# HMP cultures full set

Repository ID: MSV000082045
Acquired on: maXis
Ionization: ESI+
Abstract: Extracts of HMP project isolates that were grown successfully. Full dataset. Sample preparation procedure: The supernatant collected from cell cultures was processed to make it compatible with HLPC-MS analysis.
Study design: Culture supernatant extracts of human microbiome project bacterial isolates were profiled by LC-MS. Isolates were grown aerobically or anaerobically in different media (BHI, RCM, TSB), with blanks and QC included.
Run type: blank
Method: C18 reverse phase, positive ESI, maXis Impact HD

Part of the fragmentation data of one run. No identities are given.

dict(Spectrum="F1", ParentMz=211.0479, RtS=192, peaks=[(86.056, 11), (95.046, 3), (98.015, 12), (114.039, 3), (125.038, 3), (127.028, 2), (135.986, 1), (137.998, 3), (138.061, 1), (139.066, 2), (141.022, 2), (147.047, 2), (154.006, 6), (155.007, 4), (166.049, 1), (169.080, 2), (177.987, 3), (181.952, 2), (183.006, 2), (183.072, 9), (197.005, 1), (211.047, 100)])

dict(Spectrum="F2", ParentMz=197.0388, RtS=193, peaks=[(82.014, 3), (98.016, 11), (100.010, 4), (113.027, 3), (120.034, 3), (124.057, 9), (138.066, 2), (141.071, 3), (152.997, 3), (153.026, 2), (154.000, 10), (155.004, 3), (169.054, 11), (181.020, 4), (187.983, 3), (197.040, 100)])

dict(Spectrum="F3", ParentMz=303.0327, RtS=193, peaks=[(84.008, 4), (104.004, 5), (104.990, 4), (108.003, 4), (115.000, 5), (118.009, 15), (130.005, 15), (131.002, 3), (132.016, 11), (142.962, 4), (144.021, 7), (145.994, 32), (147.010, 8), (154.058, 4), (155.092, 4), (159.018, 45), (165.063, 3), (182.916, 3), (187.020, 4), (187.913, 5), (187.985, 100), (188.058, 4), (188.990, 9), (200.069, 3), (205.007, 39), (206.007, 7), (212.014, 4), (239.014, 3), (252.998, 3), (257.051, 10), (260.027, 6), (286.018, 5), (294.934, 5), (300.981, 5), (301.028, 9), (303.035, 9)])

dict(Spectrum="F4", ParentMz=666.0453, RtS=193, peaks=[(86.057, 5), (136.013, 4), (152.038, 5), (175.031, 2), (180.019, 58), (181.023, 6), (182.033, 15), (182.072, 9), (215.039, 4), (223.080, 18), (224.082, 3), (229.051, 7), (244.018, 4), (245.002, 12), (251.061, 49), (252.066, 6), (263.021, 4), (279.043, 100), (280.046, 17), (307.026, 49), (308.028, 15), (309.033, 3), (326.058, 16), (327.056, 3), (340.036, 3), (342.024, 2), (344.028, 4), (360.028, 22), (404.033, 34), (405.034, 8), (501.032, 2), (583.052, 3), (663.071, 3), (663.979, 3), (664.051, 3), (666.046, 31)])

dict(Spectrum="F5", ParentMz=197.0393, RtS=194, peaks=[(81.038, 4), (98.014, 7), (124.048, 10), (138.978, 3), (139.059, 2), (151.077, 5), (153.038, 3), (154.004, 3), (169.061, 8), (170.036, 6), (180.006, 5), (183.942, 3), (197.039, 100)])

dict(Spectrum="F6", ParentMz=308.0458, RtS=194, peaks=[(91.014, 4), (118.996, 4), (122.988, 8), (127.053, 5), (136.014, 76), (137.016, 2), (146.975, 3), (164.980, 31), (165.982, 4), (181.998, 100), (183.002, 10)])

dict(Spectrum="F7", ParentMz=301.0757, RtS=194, peaks=[(81.033, 7), (83.019, 9), (84.005, 18), (85.011, 6), (86.058, 6), (95.022, 2), (95.036, 2), (101.023, 6), (119.026, 3), (128.004, 3), (129.006, 25), (129.991, 100), (130.990, 6), (131.997, 5), (136.017, 3), (144.018, 4), (145.992, 4), (147.009, 50), (148.012, 3), (155.069, 13), (156.015, 3), (159.016, 5), (168.006, 5), (170.009, 3), (172.091, 16), (186.053, 4), (187.985, 10), (197.993, 3), (200.070, 3), (222.082, 3), (225.987, 3), (235.058, 2), (237.992, 3), (257.010, 3), (275.984, 3), (301.077, 4)])

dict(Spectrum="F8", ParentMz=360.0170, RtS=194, peaks=[(91.013, 12), (102.991, 35), (120.026, 10), (129.010, 28), (143.004, 13), (153.995, 10), (155.003, 22), (156.011, 33), (157.015, 11), (164.994, 12), (167.000, 18), (168.003, 39), (169.011, 13), (172.986, 10), (173.974, 10), (179.997, 19), (182.017, 19), (183.002, 12), (184.998, 46), (210.002, 13), (213.986, 16), (224.041, 16), (250.050, 10), (254.039, 32), (258.030, 17), (270.027, 59), (282.023, 89), (283.004, 10), (296.029, 17), (300.024, 96), (301.022, 28), (314.030, 17), (315.026, 12), (324.004, 29), (342.011, 28), (360.015, 100)])

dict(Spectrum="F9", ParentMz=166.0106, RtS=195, peaks=[(82.028, 3), (84.045, 3), (84.921, 10), (93.029, 3), (96.035, 8), (103.006, 7), (111.063, 4), (119.028, 3), (120.026, 100), (122.985, 5), (124.005, 3), (130.011, 4), (134.022, 4), (136.035, 2), (138.063, 7), (139.063, 3), (147.025, 5), (148.990, 5), (151.989, 2), (152.028, 3), (157.009, 3), (161.001, 3), (166.009, 16)])

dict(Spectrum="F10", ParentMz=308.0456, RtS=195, peaks=[(77.005, 11), (84.048, 14), (86.061, 11), (91.011, 8), (104.011, 11), (118.997, 11), (132.009, 7), (136.014, 100), (144.013, 13), (146.977, 10), (162.997, 10), (164.978, 40), (165.983, 9), (166.004, 7), (167.009, 5), (167.926, 9), (181.862, 9), (181.998, 91), (194.002, 10), (205.050, 11), (212.017, 8), (219.047, 7), (231.966, 12), (235.015, 12), (251.970, 7), (254.086, 9), (264.960, 8), (295.977, 8), (303.998, 5), (305.960, 9), (306.000, 8), (306.066, 19)])

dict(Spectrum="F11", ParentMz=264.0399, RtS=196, peaks=[(99.035, 12), (120.026, 84), (121.030, 4), (166.011, 100), (167.015, 9)])

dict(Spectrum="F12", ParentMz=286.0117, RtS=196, peaks=[(86.054, 10), (93.031, 11), (110.020, 39), (115.990, 10), (116.013, 38), (122.017, 15), (125.012, 7), (132.011, 13), (133.039, 12), (148.993, 11), (156.005, 12), (165.896, 9), (166.990, 7), (167.196, 9), (174.025, 12), (174.941, 21), (184.051, 10), (184.975, 9), (187.979, 10), (190.010, 9), (190.048, 11), (198.056, 8), (198.976, 9), (201.112, 12), (201.991, 9), (204.969, 13), (211.132, 7), (212.972, 8), (233.024, 16), (239.042, 7), (251.019, 5), (252.998, 26), (283.010, 14), (284.057, 10), (286.009, 100)])

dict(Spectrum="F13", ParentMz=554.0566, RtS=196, peaks=[(84.005, 7), (86.058, 16), (98.015, 5), (101.025, 13), (112.060, 4), (120.025, 15), (125.999, 7), (138.028, 5), (147.994, 5), (148.992, 5), (154.052, 36), (155.055, 6), (167.037, 6), (181.016, 4), (182.037, 9), (195.021, 5), (215.041, 11), (217.036, 8), (226.005, 6), (229.050, 8), (233.056, 4), (244.034, 5), (245.002, 100), (246.005, 13), (253.079, 14), (263.017, 5), (281.064, 5), (326.061, 5), (342.026, 22), (360.027, 5), (368.058, 8), (437.072, 5), (455.061, 18), (472.074, 5), (535.070, 6), (551.029, 4)])

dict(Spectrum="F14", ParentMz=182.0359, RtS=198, peaks=[(76.963, 6), (80.014, 25), (83.021, 5), (86.056, 6), (94.024, 13), (100.908, 4), (112.016, 10), (116.882, 5), (118.888, 6), (121.045, 5), (126.994, 8), (129.000, 12), (136.050, 50), (137.017, 7), (137.067, 4), (137.994, 13), (138.061, 5), (139.938, 4), (140.883, 9), (141.886, 9), (153.067, 8), (153.085, 7), (154.038, 8), (154.073, 14), (155.046, 9), (157.982, 8), (159.899, 8), (163.018, 5), (163.076, 9), (177.902, 5), (182.035, 100)])

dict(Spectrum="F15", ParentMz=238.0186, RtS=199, peaks=[(95.041, 5), (96.003, 7), (99.976, 4), (110.017, 5), (110.982, 4), (130.013, 6), (136.015, 4), (136.059, 4), (145.025, 2), (145.034, 3), (162.962, 5), (163.009, 6), (170.007, 4), (175.068, 4), (178.038, 4), (178.990, 4), (189.033, 3), (189.992, 7), (190.975, 6), (195.000, 5), (197.038, 9), (198.022, 11), (203.992, 11), (205.977, 6), (206.008, 13), (220.014, 8), (221.013, 6), (223.000, 3), (238.018, 100)])

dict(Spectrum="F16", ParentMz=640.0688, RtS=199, peaks=[(112.062, 3), (116.018, 5), (120.022, 2), (136.050, 3), (154.053, 43), (155.056, 4), (173.989, 10), (182.037, 8), (183.067, 7), (191.991, 6), (201.969, 4), (211.049, 8), (219.974, 4), (229.055, 5), (230.008, 3), (245.003, 2), (253.077, 5), (263.020, 18), (264.023, 4), (281.059, 9), (287.021, 23), (288.028, 2), (315.003, 10), (316.006, 2), (326.061, 20), (327.060, 3), (342.026, 2), (360.029, 100), (361.032, 15), (362.037, 2), (412.012, 13), (413.013, 4), (525.050, 2), (640.078, 6)])

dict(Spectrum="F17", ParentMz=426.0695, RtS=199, peaks=[(86.057, 4), (139.992, 3), (169.058, 4), (184.052, 10), (195.008, 4), (197.042, 2), (206.987, 2), (215.043, 100), (216.042, 14), (221.001, 2), (228.955, 2), (244.012, 2), (295.007, 2), (309.044, 19), (310.046, 3), (373.975, 2), (381.003, 2), (423.032, 6), (424.036, 14), (426.064, 3)])

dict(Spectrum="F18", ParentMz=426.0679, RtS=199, peaks=[(86.057, 8), (116.015, 4), (169.059, 2), (172.058, 2), (184.056, 2), (196.044, 3), (215.043, 100), (216.046, 16), (295.068, 3), (309.040, 18), (310.033, 2), (423.041, 2), (424.044, 8)])

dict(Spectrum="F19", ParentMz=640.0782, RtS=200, peaks=[(112.063, 2), (116.018, 5), (119.010, 2), (121.031, 2), (146.025, 3), (147.010, 2), (154.054, 38), (173.987, 3), (182.037, 11), (183.067, 2), (191.995, 4), (211.051, 11), (211.093, 2), (212.050, 2), (215.042, 4), (219.974, 5), (229.047, 5), (245.004, 2), (253.080, 5), (263.020, 23), (267.963, 2), (281.061, 11), (282.078, 2), (287.021, 16), (288.015, 3), (315.013, 5), (326.062, 8), (360.031, 100), (361.034, 30), (412.011, 4), (459.057, 3), (475.051, 2), (506.064, 2), (526.050, 2), (638.021, 2), (640.087, 8)])

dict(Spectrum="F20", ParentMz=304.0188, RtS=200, peaks=[(79.023, 10), (89.976, 9), (105.020, 7), (119.992, 8), (125.042, 7), (126.994, 10), (130.004, 20), (137.019, 8), (140.994, 7), (150.943, 8), (156.006, 12), (170.013, 7), (170.990, 28), (172.985, 8), (176.068, 7), (183.993, 10), (186.014, 16), (188.989, 14), (189.057, 7), (196.914, 7), (199.966, 8), (209.044, 8), (212.013, 7), (223.900, 12), (229.002, 10), (229.977, 100), (235.049, 9), (238.958, 7), (239.998, 9), (240.980, 8), (258.009, 15), (263.008, 8), (284.938, 19), (286.014, 27), (287.013, 16), (302.016, 8)])

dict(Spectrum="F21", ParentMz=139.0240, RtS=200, peaks=[(100.976, 7), (109.028, 6), (119.976, 7), (120.991, 8), (121.022, 25), (139.024, 100)])

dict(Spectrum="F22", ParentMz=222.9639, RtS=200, peaks=[(112.909, 20), (115.908, 14), (121.011, 13), (125.052, 18), (133.038, 11), (148.994, 16), (150.054, 29), (154.060, 14), (160.987, 14), (162.018, 18), (162.046, 18), (165.971, 10), (188.940, 12), (190.907, 16), (191.910, 14), (196.962, 11), (198.905, 13), (202.980, 21), (206.940, 100), (207.936, 38), (208.918, 61), (209.908, 18), (212.879, 11), (222.965, 48)])

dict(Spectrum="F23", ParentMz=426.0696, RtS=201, peaks=[(86.055, 15), (93.029, 9), (102.011, 9), (110.021, 11), (115.034, 8), (118.036, 13), (119.993, 9), (126.974, 9), (128.012, 8), (148.010, 19), (151.055, 7), (153.992, 8), (164.987, 8), (168.064, 29), (169.067, 9), (185.052, 8), (196.044, 21), (209.038, 8), (209.076, 7), (215.043, 100), (216.046, 26), (229.015, 9), (268.046, 8), (269.063, 12), (274.973, 10), (279.937, 8), (294.045, 8), (295.075, 11), (297.007, 9), (297.044, 17), (309.045, 25), (348.042, 10), (351.993, 8), (379.997, 8), (411.059, 9), (415.501, 8)])

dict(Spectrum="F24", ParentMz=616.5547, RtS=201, peaks=[(84.005, 5), (86.058, 12), (101.025, 11), (116.020, 6), (120.028, 9), (129.008, 6), (180.021, 59), (182.035, 10), (182.071, 6), (199.020, 18), (217.040, 5), (221.026, 4), (223.084, 9), (227.002, 40), (228.003, 7), (229.021, 7), (229.053, 8), (247.018, 5), (251.063, 49), (252.062, 6), (279.045, 100), (280.049, 12), (307.028, 44), (308.030, 7), (326.030, 11), (342.025, 7), (344.028, 80), (345.028, 11), (381.045, 10), (404.036, 20), (405.036, 7), (431.053, 6), (436.534, 6), (445.042, 16), (445.547, 8), (583.058, 11)])

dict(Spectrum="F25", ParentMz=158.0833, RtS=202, peaks=[(74.898, 3), (84.008, 3), (84.922, 3), (102.046, 15), (115.904, 2), (117.011, 2), (124.936, 2), (126.897, 3), (137.033, 2), (142.995, 3), (146.018, 4), (158.084, 100)])

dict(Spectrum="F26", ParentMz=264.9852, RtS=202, peaks=[(84.049, 9), (86.060, 14), (99.039, 11), (103.009, 16), (107.036, 7), (113.970, 13), (115.012, 11), (118.866, 8), (120.030, 55), (121.028, 8), (123.003, 9), (138.015, 8), (148.003, 7), (148.977, 8), (154.023, 10), (155.010, 10), (163.984, 5), (166.015, 25), (171.043, 5), (175.019, 7), (179.040, 18), (179.995, 13), (180.894, 8), (183.003, 8), (210.016, 13), (214.028, 10), (223.081, 10), (225.019, 16), (241.014, 24), (244.054, 10), (247.068, 7), (247.977, 12), (250.905, 8), (264.987, 100)])

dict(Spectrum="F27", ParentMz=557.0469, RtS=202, peaks=[(86.058, 5), (95.012, 3), (98.016, 3), (116.020, 6), (120.025, 3), (120.984, 3), (170.040, 6), (183.062, 3), (184.933, 3), (186.011, 3), (195.029, 3), (199.061, 3), (213.978, 5), (229.050, 7), (231.999, 3), (233.023, 5), (245.003, 9), (256.013, 4), (263.024, 23), (264.024, 4), (265.974, 3), (278.915, 5), (291.980, 4), (295.033, 42), (296.032, 4), (305.983, 3), (309.059, 3), (326.985, 4), (349.017, 3), (360.031, 100), (361.031, 19), (362.034, 5), (392.040, 3), (455.057, 3), (543.003, 4), (555.077, 3)])

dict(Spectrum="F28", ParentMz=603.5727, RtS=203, peaks=[(84.007, 11), (86.058, 16), (101.027, 13), (120.026, 32), (125.998, 8), (136.015, 22), (154.054, 81), (155.018, 6), (155.057, 7), (167.043, 6), (182.037, 19), (183.033, 7), (195.026, 12), (199.021, 14), (217.037, 18), (227.002, 40), (229.018, 14), (230.012, 33), (231.015, 8), (245.019, 13), (247.019, 7), (253.079, 19), (281.062, 14), (282.065, 11), (314.051, 7), (342.028, 22), (343.028, 10), (344.028, 100), (345.030, 19), (365.053, 11), (368.062, 10), (455.063, 28), (456.071, 8), (472.032, 7), (583.065, 71), (584.068, 18)])

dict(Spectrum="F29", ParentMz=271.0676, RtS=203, peaks=[(88.037, 13), (109.054, 4), (129.046, 3), (132.011, 3), (135.030, 8), (139.018, 5), (142.000, 5), (151.037, 6), (153.012, 6), (153.995, 5), (156.005, 4), (156.998, 2), (158.993, 10), (159.024, 4), (160.022, 3), (160.975, 5), (191.008, 3), (195.050, 20), (200.023, 5), (211.047, 4), (225.037, 3), (227.021, 4), (229.023, 9), (230.012, 4), (230.147, 7), (230.777, 3), (230.983, 5), (233.893, 2), (234.059, 4), (244.031, 5), (255.045, 37), (256.042, 3), (256.153, 8), (271.068, 100)])

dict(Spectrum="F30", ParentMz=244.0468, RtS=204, peaks=[(83.047, 21), (84.039, 8), (85.030, 18), (86.058, 100), (91.013, 5), (98.019, 8), (109.054, 8), (111.028, 8), (111.978, 12), (113.007, 28), (120.028, 17), (121.035, 8), (127.024, 6), (130.984, 11), (132.043, 21), (142.012, 5), (154.005, 20), (165.090, 20), (170.064, 8), (183.094, 32), (189.056, 9), (198.057, 18), (209.947, 13)])
